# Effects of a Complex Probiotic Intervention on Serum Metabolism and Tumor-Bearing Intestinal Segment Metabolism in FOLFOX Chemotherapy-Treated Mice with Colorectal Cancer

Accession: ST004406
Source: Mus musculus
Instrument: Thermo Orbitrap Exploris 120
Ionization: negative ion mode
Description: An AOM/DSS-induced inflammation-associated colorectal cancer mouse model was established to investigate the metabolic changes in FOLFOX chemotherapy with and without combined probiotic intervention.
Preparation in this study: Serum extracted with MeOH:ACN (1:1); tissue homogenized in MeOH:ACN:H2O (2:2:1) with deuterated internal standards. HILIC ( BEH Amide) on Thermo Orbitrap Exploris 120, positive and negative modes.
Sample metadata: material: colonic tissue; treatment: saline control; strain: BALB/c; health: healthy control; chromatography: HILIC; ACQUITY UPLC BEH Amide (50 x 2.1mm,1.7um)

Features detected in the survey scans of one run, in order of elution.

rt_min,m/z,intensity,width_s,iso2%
0.19,649.122,4.8e5,3,-
0.21,234.983,6.2e5,3,-
0.21,378.155,3.9e5,3,-
0.22,563.280,1.5e6,3,-
0.22,473.281,1.4e6,3,-
0.22,117.020,5.3e5,3,-
0.22,350.124,3.9e5,3,-
0.23,410.160,6.8e5,4,-
0.23,307.157,6.8e5,3,-
0.23,509.328,6.5e5,3,-
0.23,207.069,6.4e5,3,-
0.24,188.001,1.3e6,3,-
0.24,535.307,7.8e5,4,-
0.24,323.167,6.6e5,5,-
0.25,537.323,1.5e6,3,-
0.25,373.043,1.4e6,2,-
0.25,574.448,1.3e6,3,-
0.25,302.055,1.2e6,3,-
0.26,235.063,3.5e5,3,-
0.29,786.503,1.5e6,6,-
0.29,254.012,1.2e6,3,-
0.29,499.307,7.2e5,4,-
0.31,256.996,1.3e6,5,-
0.32,137.024,8.1e5,5,-
0.33,121.971,1.4e6,9,-
0.33,483.258,9.5e5,5,-
0.34,1110.804,1.1e6,4,-
0.34,1136.823,1.1e6,3,-
0.34,1108.790,1.1e6,4,-
0.34,790.537,8.6e5,6,-
0.34,752.552,6.1e5,8,-
0.35,1064.819,1.2e6,6,-
0.35,279.205,1.1e6,6,-
0.35,203.045,9.4e5,5,-
0.36,1086.805,1.2e6,5,-
0.36,432.250,1.1e6,5,-
0.36,524.276,7.5e5,11,-
0.36,423.219,7.0e5,4,-
0.36,175.050,6.8e5,6,-
0.36,365.205,5.9e5,3,-
0.37,498.305,1.2e6,5,-
0.37,171.056,1.2e6,5,-
0.37,1060.791,1.2e6,5,-
0.37,472.245,1.1e6,3,-
0.37,317.248,1.1e6,5,-
0.37,502.292,1.1e6,3,-
0.37,442.294,8.8e5,7,-
0.37,523.470,8.3e5,3,-
0.37,788.520,8.2e5,7,-
0.37,111.947,7.5e5,20,-
0.37,239.200,7.3e5,6,-
0.37,522.259,7.2e5,3,-
0.37,531.439,6.4e5,3,-
0.37,133.991,6.0e5,5,-
0.37,164.986,5.9e5,3,-
0.37,376.219,5.7e5,5,-
0.37,353.208,5.6e5,10,-
0.39,736.518,1.5e6,3,-
0.39,530.323,1.4e6,5,-
0.39,483.440,1.3e6,5,-
0.39,86.024,1.1e6,3,-
0.39,155.020,1.1e6,3,-
0.39,490.242,1.1e6,5,-
0.39,148.040,8.9e5,4,-
0.39,100.004,8.6e5,7,-
0.39,937.551,7.3e5,5,-
0.39,446.229,6.9e5,3,-
0.40,323.258,1.4e6,3,-
0.40,421.257,1.1e6,5,-
0.40,197.154,7.9e5,3,-
0.40,318.214,7.0e5,3,-
0.40,176.034,5.7e5,7,-
0.40,195.007,5.4e5,3,-
0.40,200.049,4.4e5,4,-
0.41,1063.809,1.0e6,8,-
0.41,277.180,8.9e5,3,-
0.41,163.039,8.3e5,2,-
0.41,309.126,8.2e5,4,-
0.41,309.205,6.7e5,5,-
0.42,493.241,1.1e6,3,-
0.42,285.242,9.8e5,3,-
0.42,261.043,8.8e5,3,-
0.42,1036.792,7.4e5,9,-
0.42,364.254,6.5e5,3,-
0.42,283.226,4.7e5,3,-
0.42,239.127,4.6e5,6,-
0.42,892.604,2.4e5,8,-
0.43,361.236,1.5e6,6,-
0.43,453.247,1.4e6,3,-
0.43,262.050,1.2e6,3,-
0.43,864.572,1.1e6,5,-
0.43,429.247,1.0e6,5,-
0.43,869.608,1.0e6,7,-
0.43,866.589,9.9e5,5,-
0.43,682.318,7.5e5,3,-
0.43,533.273,7.1e5,2,-
0.43,347.024,6.0e5,3,-
0.43,409.108,4.0e5,5,-
0.44,764.519,1.5e6,9,-
0.44,239.164,1.5e6,4,-
0.44,843.548,1.5e6,7,-
0.44,241.180,1.2e6,5,-
0.44,267.195,1.2e6,5,-
0.44,187.133,8.1e5,2,-
0.44,838.557,5.1e5,5,-
0.45,284.960,1.4e6,3,-
0.45,401.104,1.3e6,3,-
0.45,286.958,1.2e6,3,-
0.45,233.029,1.2e6,11,-
0.45,115.003,1.2e6,6,-
0.45,423.249,1.1e6,3,-
0.45,243.195,8.3e5,5,-
0.45,313.098,8.2e5,3,-
0.45,845.561,8.2e5,6,-
0.45,1038.806,8.0e5,6,-
0.45,221.081,7.5e5,3,-
0.45,188.951,7.1e5,3,-
0.45,211.133,6.7e5,7,-
0.45,1040.820,6.5e5,7,-
0.45,847.578,6.3e5,6,-
0.45,155.107,4.9e5,4,-
0.45,302.597,3.1e5,5,-
0.45,725.528,3.0e5,3,-
0.45,802.593,2.9e5,3,-
0.45,826.593,2.8e5,3,-
0.45,365.266,2.2e5,3,-
0.46,738.505,1.2e6,5,-
0.46,641.328,1.1e6,3,-
0.46,173.118,7.0e5,4,-
0.46,814.557,6.7e5,5,-
0.46,240.055,6.2e5,3,-
0.46,740.520,5.8e5,10,-
0.46,804.612,4.7e5,4,-
0.46,700.525,4.0e5,6,-
0.46,1014.805,3.8e5,5,-
0.46,343.247,3.7e5,5,-
0.46,90.955,2.2e5,3,-
0.46,174.019,1.8e5,5,-
0.47,819.548,1.4e6,5,-
0.47,101.060,8.2e5,3,-
0.47,265.179,6.9e5,5,-
0.47,615.312,6.5e5,3,-
0.47,199.133,6.1e5,6,-
0.47,792.534,4.2e5,3,-
0.47,122.981,4.1e5,25,-
0.47,229.143,3.9e5,5,-
0.47,88.040,3.9e5,40,-
0.47,742.537,3.8e5,4,-
0.47,795.548,3.6e5,3,-
0.47,726.540,3.0e5,4,-
0.47,804.571,2.8e5,6,-
0.47,219.174,2.5e5,38,-
0.48,215.164,1.0e6,3,-
0.48,793.533,8.5e5,4,-
0.48,1012.790,5.2e5,5,-
0.48,395.255,4.5e5,3,-
0.48,142.025,3.3e5,23,-
0.49,324.131,1.2e6,7,-
0.49,475.199,8.1e5,4,-
0.49,83.025,6.2e5,18,-
0.49,158.060,6.1e5,10,-
0.49,106.041,4.3e5,14,-
0.49,254.071,3.4e5,7,-
0.49,387.193,3.1e5,3,-
0.49,197.117,2.9e5,3,-
0.49,256.996,2.3e5,6,-
0.49,765.509,1.7e5,3,-
0.49,525.231,1.6e5,3,-
0.51,920.546,1.1e6,3,-
0.51,541.227,7.2e5,3,-
0.51,597.265,6.5e5,4,-
0.51,381.240,5.1e5,4,-
0.51,944.547,2.5e5,3,-
0.52,970.562,1.4e6,5,-
0.52,329.011,1.3e6,3,-
0.52,135.029,1.1e6,6,-
0.52,664.271,8.2e5,5,-
0.52,344.985,6.9e5,3,-
0.52,974.593,6.8e5,5,-
0.52,912.521,6.1e5,5,-
0.52,416.969,5.5e5,3,-
0.52,628.962,5.2e5,3,-
0.52,1160.572,5.0e5,3,-
0.52,210.985,4.9e5,3,-
0.52,309.986,4.3e5,3,-
0.52,936.521,4.3e5,7,-
0.52,1136.573,4.2e5,3,-
0.52,412.196,4.1e5,6,-
0.52,201.996,3.6e5,5,-
0.52,956.542,3.3e5,3,-
0.52,247.063,3.3e5,6,-
0.52,271.006,3.2e5,5,-
0.52,710.255,3.2e5,4,-
0.52,1000.604,2.9e5,5,-
0.52,638.256,2.9e5,4,-
0.52,928.516,2.6e5,3,-
0.52,159.102,2.5e5,4,-
0.52,686.255,2.3e5,3,-
0.52,720.333,1.9e5,3,-
0.52,117.928,1.7e5,6,-
